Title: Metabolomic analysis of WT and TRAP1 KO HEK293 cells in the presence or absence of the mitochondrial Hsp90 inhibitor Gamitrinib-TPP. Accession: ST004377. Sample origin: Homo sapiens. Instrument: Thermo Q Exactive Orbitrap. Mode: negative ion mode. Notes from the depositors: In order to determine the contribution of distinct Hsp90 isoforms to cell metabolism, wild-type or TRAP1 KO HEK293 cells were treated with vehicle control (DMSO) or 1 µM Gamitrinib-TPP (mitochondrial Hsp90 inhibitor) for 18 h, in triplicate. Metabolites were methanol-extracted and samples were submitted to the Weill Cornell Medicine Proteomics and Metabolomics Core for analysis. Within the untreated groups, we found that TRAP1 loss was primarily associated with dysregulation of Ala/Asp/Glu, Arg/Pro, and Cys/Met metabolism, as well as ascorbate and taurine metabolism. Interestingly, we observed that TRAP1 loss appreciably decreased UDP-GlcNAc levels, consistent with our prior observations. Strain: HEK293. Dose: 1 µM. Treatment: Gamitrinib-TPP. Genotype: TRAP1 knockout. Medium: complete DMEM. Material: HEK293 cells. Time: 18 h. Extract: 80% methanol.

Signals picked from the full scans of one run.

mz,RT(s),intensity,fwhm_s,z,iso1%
225.985,818,3.3e4,12,-,-
297.153,818,3.3e4,30,-,-
264.976,818,3.1e4,13,-,-
156.013,818,2.8e4,36,-,-
119.039,818,2.7e4,10,-,-
454.813,819,8.7e4,23,-,-
583.969,819,6.0e4,17,-,-
361.452,819,4.4e4,13,-,-
669.918,819,3.5e4,14,-,-
156.925,819,3.2e4,23,-,-
636.937,819,3.0e4,14,-,-
392.858,821,3.1e5,30,1,15
332.891,821,3.0e5,27,1,12
410.868,821,1.8e5,21,-,-
350.901,821,1.3e5,29,-,-
434.814,821,1.3e5,23,-,-
274.873,821,8.7e4,60,-,-
472.823,821,6.0e4,21,-,-
452.824,821,5.5e4,25,-,-
163.025,821,3.8e4,38,-,-
488.845,821,3.7e4,16,-,-
315.880,822,2.4e5,27,-,-
296.870,822,2.2e5,27,-,-
256.918,822,1.1e5,31,-,-
470.835,822,6.8e4,29,-,-
254.900,822,3.0e4,21,-,-
308.979,822,3.0e4,9,-,-
272.924,823,2.3e5,34,-,-
256.910,823,1.5e5,31,-,-
316.877,823,1.4e5,29,-,-
358.887,823,8.5e4,30,-,-
480.972,823,8.3e4,13,-,-
500.973,823,6.7e4,16,-,-
542.928,823,4.8e4,10,-,-
512.791,823,4.0e4,20,-,-
237.902,823,3.7e4,25,-,-
190.015,823,3.5e4,64,-,-
118.041,823,2.4e4,22,-,-
280.910,825,8.8e4,38,-,-
260.910,825,5.4e4,64,-,-
164.952,825,3.5e4,17,-,-
339.200,825,3.4e4,108,-,-
435.813,825,3.3e4,19,-,-
263.035,825,3.0e4,31,-,-
352.861,826,5.5e4,83,-,-
199.947,826,3.2e4,21,-,-
450.837,826,2.9e4,29,-,-
136.052,826,2.6e4,8,-,-
336.888,827,2.6e5,87,-,-
275.089,827,1.9e5,14,-,-
742.079,827,9.5e4,13,1,21
176.020,827,5.8e4,17,-,-
139.999,827,2.7e4,30,-,-
554.825,827,2.5e4,16,-,-
174.041,829,2.2e5,8,-,-
273.013,829,2.0e5,14,-,-
456.847,829,8.4e4,30,-,-
412.946,829,3.4e4,8,-,-
244.023,829,3.4e4,5,-,-
314.896,829,3.0e4,20,-,-
412.869,829,2.4e4,8,-,-
332.980,830,2.5e5,14,-,-
96.973,830,7.0e4,37,-,-
282.958,830,6.3e4,18,-,-
139.938,830,5.1e4,36,-,-
338.887,830,4.8e4,27,-,-
176.033,830,3.2e4,12,-,-
408.879,831,2.4e5,37,1,21
269.942,831,1.0e5,60,-,-
162.956,831,8.6e4,21,-,-
136.965,831,7.2e4,33,-,-
356.899,831,6.6e4,30,-,-
254.928,831,6.5e4,47,-,-
272.020,831,4.9e4,14,-,-
391.868,831,4.4e4,33,-,-
410.957,831,4.2e4,12,-,-
468.846,831,3.9e4,22,-,-
516.814,831,3.0e4,24,-,-
166.054,831,2.7e4,18,-,-
128.031,831,2.5e4,21,-,-
235.913,833,1.3e5,56,-,-
486.857,833,7.6e4,29,-,-
504.867,833,5.6e4,21,-,-
158.010,833,5.3e4,14,-,-
296.959,833,3.3e4,12,-,-
104.035,833,3.0e4,22,-,-
418.891,833,2.6e4,18,-,-
175.947,834,2.9e5,61,-,-
358.870,834,4.8e4,26,-,-
184.938,834,3.7e4,29,-,-
478.828,834,3.1e4,21,-,-
171.041,834,2.8e4,46,-,-
261.073,835,4.5e4,12,-,-
118.970,835,3.4e4,14,-,-
110.940,835,3.3e4,54,-,-
141.013,835,2.8e4,10,-,-
276.950,835,2.3e4,8,-,-
176.944,836,2.0e5,59,-,-
176.951,836,8.6e4,46,-,-
236.911,836,8.1e4,31,-,-
361.029,836,4.4e4,9,-,-
159.030,836,3.0e4,306,-,-
84.009,836,2.7e4,25,-,-
253.924,838,2.9e5,42,-,-
390.869,838,1.9e5,34,-,-
254.921,838,1.9e5,39,-,-
426.890,838,1.9e5,34,1,23
349.977,838,1.6e5,16,-,-
313.891,838,1.5e5,37,-,-
270.935,838,1.5e5,50,-,-
429.944,838,1.3e5,16,-,-
294.881,838,9.2e4,38,-,-
372.858,838,8.2e4,31,-,-
236.918,838,3.2e4,20,-,-
102.031,838,2.5e4,14,-,-
311.169,839,7.8e4,70,-,-
427.955,839,6.0e4,13,-,-
489.911,839,3.3e4,8,-,-
169.026,839,2.8e4,36,-,-
140.994,839,2.6e4,26,-,-
331.967,839,2.6e4,8,-,-
293.982,840,8.3e4,16,-,-
391.959,840,5.1e4,21,-,-
190.018,840,2.9e4,22,-,-
489.936,840,2.9e4,8,-,-
413.941,840,2.9e4,8,-,-
338.067,842,2.0e5,14,-,-
402.011,842,1.6e5,18,-,-
194.022,842,4.5e4,16,-,-
228.052,842,4.0e4,21,-,-
259.013,842,2.5e4,24,-,-
408.892,842,2.4e4,9,-,-
655.115,843,6.6e4,14,-,-
307.151,843,5.1e4,27,-,-
202.072,843,4.7e4,22,-,-
347.919,843,3.9e4,34,-,-
829.095,843,3.4e4,12,-,-
164.036,843,2.8e4,31,-,-
122.033,843,2.4e4,37,-,-
306.067,844,1.8e5,12,2,22
457.993,844,1.1e5,17,-,-
753.100,844,5.5e4,12,-,-
206.031,844,5.0e4,17,-,-
677.100,844,3.4e4,10,-,-
200.057,844,3.3e4,37,-,-
120.032,844,2.6e4,12,-,-
633.133,846,2.6e5,14,1,24
190.036,846,1.1e5,14,-,-
731.114,846,1.0e5,14,-,-
195.992,846,3.4e4,21,-,-
242.080,846,2.7e4,8,-,-
138.988,846,2.4e4,16,-,-
342.929,847,1.6e5,25,-,-
709.131,847,1.6e5,16,1,24
184.977,847,1.2e5,12,-,-
263.963,847,9.4e4,21,-,-
317.099,847,6.7e4,12,-,-
325.072,847,5.3e4,12,-,-
492.070,847,4.3e4,18,-,-
184.974,847,4.3e4,14,-,-
775.080,847,3.8e4,10,-,-
132.954,847,2.9e4,38,-,-
155.035,847,2.5e4,10,-,-
144.042,847,2.5e4,8,-,-
436.928,848,1.1e5,20,1,24
400.907,848,4.1e4,16,-,-
202.026,848,3.0e4,17,-,-
192.023,848,2.8e4,8,-,-
324.919,850,2.9e5,18,-,-
287.963,850,1.6e5,17,-,-
154.975,850,1.5e5,17,-,-
443.918,850,5.3e4,13,-,-
402.922,850,4.4e4,16,-,-
496.896,850,4.1e4,20,-,-
507.140,850,3.4e4,12,-,-
118.999,850,3.1e4,31,-,-
158.989,850,3.0e4,74,-,-
418.918,851,2.4e5,18,1,18
444.914,851,1.9e5,14,-,-
306.908,851,1.5e5,17,-,-
304.920,851,8.4e4,16,-,-
227.941,851,6.9e4,16,-,-
514.906,851,4.1e4,18,-,-
522.893,851,3.9e4,12,-,-
302.011,851,3.8e4,12,-,-
126.905,851,3.6e4,315,-,-
194.989,851,3.4e4,300,-,-
412.935,851,2.3e4,8,-,-
206.968,852,1.9e5,20,-,-
365.941,852,1.6e5,17,-,-
358.951,852,1.3e5,16,-,-
184.979,852,8.1e4,10,-,-
384.886,852,7.2e4,16,-,-
325.184,852,6.8e4,69,-,-
394.924,852,5.4e4,12,-,-
149.009,852,4.1e4,14,-,-
185.052,852,2.7e4,13,-,-
402.896,853,1.1e5,21,-,-
332.021,853,7.4e4,16,-,-
232.953,853,5.1e4,18,-,-
322.930,853,4.8e4,20,-,-
205.072,853,3.4e4,70,-,-
410.880,853,3.4e4,50,-,-
446.886,853,3.1e4,16,-,-
216.958,853,2.7e4,12,-,-
261.008,853,2.5e4,13,-,-
304.945,855,1.4e5,17,-,-
219.563,855,1.3e5,17,-,-
265.148,855,4.0e4,86,-,-
131.091,855,3.0e4,125,-,-
119.039,855,2.9e4,48,-,-
330.051,855,2.8e4,8,-,-
245.952,855,2.6e4,9,-,-
236.024,856,2.7e5,14,-,-
326.927,856,8.2e4,21,-,-
626.131,856,5.3e4,12,-,-
459.066,856,4.3e4,10,-,-
104.035,856,3.4e4,296,-,-
462.862,856,2.6e4,10,-,-
440.133,857,3.0e5,17,1,27
396.854,857,7.2e4,56,-,-
294.906,857,5.6e4,31,-,-
513.022,857,5.5e4,10,-,-
149.061,857,2.8e4,26,-,-
152.047,857,2.7e4,31,-,-
443.071,859,4.2e4,13,-,-
164.951,859,3.7e4,13,-,-
478.829,859,3.3e4,20,-,-
156.925,859,3.1e4,47,-,-
538.110,859,3.1e4,12,-,-
465.982,859,3.0e4,10,-,-
182.046,859,3.0e4,51,-,-
220.887,859,2.9e4,87,-,-
165.041,859,2.8e4,29,-,-
199.947,859,2.6e4,16,-,-
303.098,860,6.1e4,10,-,-
209.030,860,4.0e4,18,-,-
195.008,860,3.7e4,10,-,-
334.928,860,3.4e4,25,-,-
312.823,860,3.2e4,7,-,-
386.015,860,2.4e4,7,-,-
258.921,860,2.3e4,16,-,-
588.078,861,1.2e5,16,-,-
162.956,861,8.8e4,17,-,-
303.102,861,8.7e4,17,-,-
467.047,861,5.7e4,13,-,-
520.994,861,5.1e4,13,-,-
91.030,861,3.7e4,46,-,-
173.046,861,3.2e4,328,-,-
233.155,861,3.0e4,30,-,-
160.062,861,2.3e4,10,-,-
275.089,863,2.6e5,14,1,14
400.067,863,1.2e5,14,-,-
539.005,863,7.5e4,16,-,-
502.984,863,5.5e4,16,-,-
521.019,863,5.4e4,13,-,-
96.973,863,4.1e4,24,-,-
557.018,863,3.7e4,10,-,-
233.979,863,3.3e4,29,-,-
386.064,863,3.2e4,5,-,-
516.813,863,3.0e4,20,-,-
136.008,863,2.7e4,315,-,-
167.046,863,2.3e4,7,-,-
325.065,864,2.1e5,13,-,-
298.932,864,1.7e5,68,-,-
423.043,864,1.0e5,14,-,-
278.921,864,7.4e4,58,-,-
479.038,864,6.6e4,14,-,-
75.773,864,5.0e4,12,-,-
543.002,864,4.4e4,12,-,-
467.006,864,4.3e4,10,-,-
525.100,864,3.3e4,10,-,-
278.932,864,3.3e4,22,-,-
147.049,864,3.2e4,9,-,-
84.009,864,2.6e4,21,-,-
445.025,865,8.8e4,13,-,-
385.066,865,5.6e4,9,-,-
151.061,865,4.9e4,435,-,-
380.935,865,4.7e4,26,-,-
238.911,865,4.6e4,86,-,-
320.914,865,4.5e4,58,-,-
381.061,865,3.6e4,10,-,-
480.829,865,3.3e4,13,-,-
234.976,865,2.6e4,16,-,-
276.895,867,1.2e5,60,-,-
210.932,867,7.9e4,26,-,-
305.023,867,3.3e4,14,-,-
91.029,867,3.1e4,278,-,-
111.031,867,3.1e4,44,-,-
200.955,867,3.1e4,39,-,-
184.938,867,3.1e4,18,-,-
209.934,867,2.5e4,10,-,-
118.041,867,2.4e4,29,-,-
408.892,868,3.4e4,26,-,-
276.950,868,2.6e4,37,-,-
243.062,868,2.4e4,9,-,-
208.935,869,1.8e5,42,-,-
316.888,869,4.1e4,25,-,-
353.005,869,3.5e4,8,-,-
372.884,869,2.6e4,18,-,-
282.957,870,9.3e4,12,-,-
340.931,870,4.0e4,11,-,-
283.055,870,3.9e4,10,-,-
364.961,870,3.9e4,25,-,-
271.057,870,3.0e4,9,-,-
380.869,870,3.0e4,31,-,-
179.976,870,2.8e4,12,-,-
289.068,872,1.3e5,11,-,-
156.042,872,2.8e4,96,-,-
229.047,873,2.4e5,12,-,-
203.023,873,4.1e4,348,-,-
170.977,873,3.7e4,16,-,-
159.103,873,2.8e4,154,-,-
429.054,873,2.6e4,9,-,-
205.035,874,1.5e5,18,-,-
262.954,874,1.4e5,14,-,-
400.907,874,1.2e5,16,1,15
366.927,874,4.9e4,22,-,-
324.927,874,2.6e4,17,-,-
186.965,876,8.6e4,22,-,-
415.040,876,3.4e4,8,-,-
457.051,876,3.3e4,7,-,-
93.009,876,2.3e4,17,-,-
166.967,877,4.8e4,12,-,-
166.981,877,2.9e4,9,-,-
288.950,878,2.0e5,22,-,-
264.951,878,1.1e5,20,-,-
336.878,878,1.0e5,17,-,-
323.929,878,5.0e4,25,-,-
260.883,878,4.6e4,18,-,-
272.930,878,4.3e4,17,-,-
316.878,878,3.6e4,29,-,-
139.040,878,3.1e4,278,-,-
148.965,880,1.8e5,18,-,-
314.896,880,9.2e4,17,-,-
138.980,880,7.9e4,22,-,-
228.921,880,7.7e4,26,-,-
358.860,880,6.7e4,20,-,-
158.010,880,6.3e4,24,-,-
306.908,880,5.7e4,20,-,-
345.025,880,5.6e4,9,-,-
352.968,880,5.6e4,17,-,-
287.954,880,5.2e4,22,-,-
263.959,880,3.5e4,11,-,-
246.932,880,3.4e4,9,-,-
289.949,880,3.1e4,9,-,-
308.916,880,2.7e4,11,-,-
294.897,880,2.6e4,11,-,-
474.059,880,2.5e4,11,-,-
122.033,880,2.4e4,12,-,-
238.901,881,1.8e5,18,-,-
245.951,881,1.1e5,21,-,-
384.886,881,7.2e4,18,-,-
96.957,881,6.7e4,12,-,-
376.914,881,6.5e4,13,-,-
246.942,881,5.4e4,12,-,-
256.971,881,5.2e4,13,-,-
238.892,881,4.4e4,11,-,-
286.925,881,4.1e4,8,-,-
402.896,881,3.8e4,20,-,-
320.904,881,3.8e4,22,-,-
286.934,881,3.8e4,14,-,-
266.901,881,3.3e4,11,-,-
306.899,881,2.7e4,5,-,-
198.909,881,2.6e4,9,-,-
324.919,882,2.6e5,18,-,-
272.915,882,2.2e5,18,-,-
394.924,882,2.1e5,12,-,-
324.909,882,1.6e5,12,-,-
156.936,882,1.5e5,21,-,-
175.937,882,1.5e5,18,-,-
282.953,882,1.4e5,14,-,-
332.881,882,8.3e4,16,-,-
342.920,882,7.6e4,11,-,-
188.957,882,5.8e4,16,-,-
210.972,882,5.1e4,21,-,-
232.884,882,4.2e4,12,-,-
178.922,882,3.2e4,7,-,-
227.941,882,2.7e4,16,-,-
298.922,882,2.6e4,18,-,-
178.963,884,1.5e5,18,-,-
336.868,884,5.9e4,11,-,-
195.927,884,5.6e4,12,-,-
246.957,884,5.2e4,22,-,-
218.905,884,4.8e4,12,-,-
260.873,884,3.9e4,14,-,-
190.015,884,3.5e4,284,-,-
254.904,885,2.6e5,16,-,-
200.945,885,1.5e5,20,-,-
442.017,885,1.3e5,16,-,-
196.932,885,9.3e4,16,-,-
97.960,885,7.0e4,20,-,-
176.933,885,6.8e4,13,-,-
773.211,885,5.0e4,24,-,-
232.893,885,3.4e4,11,-,-
236.893,885,2.6e4,11,-,-
270.949,885,2.5e4,13,-,-
218.945,886,1.3e5,14,-,-
118.942,886,5.7e4,17,-,-
269.950,886,2.9e4,9,-,-
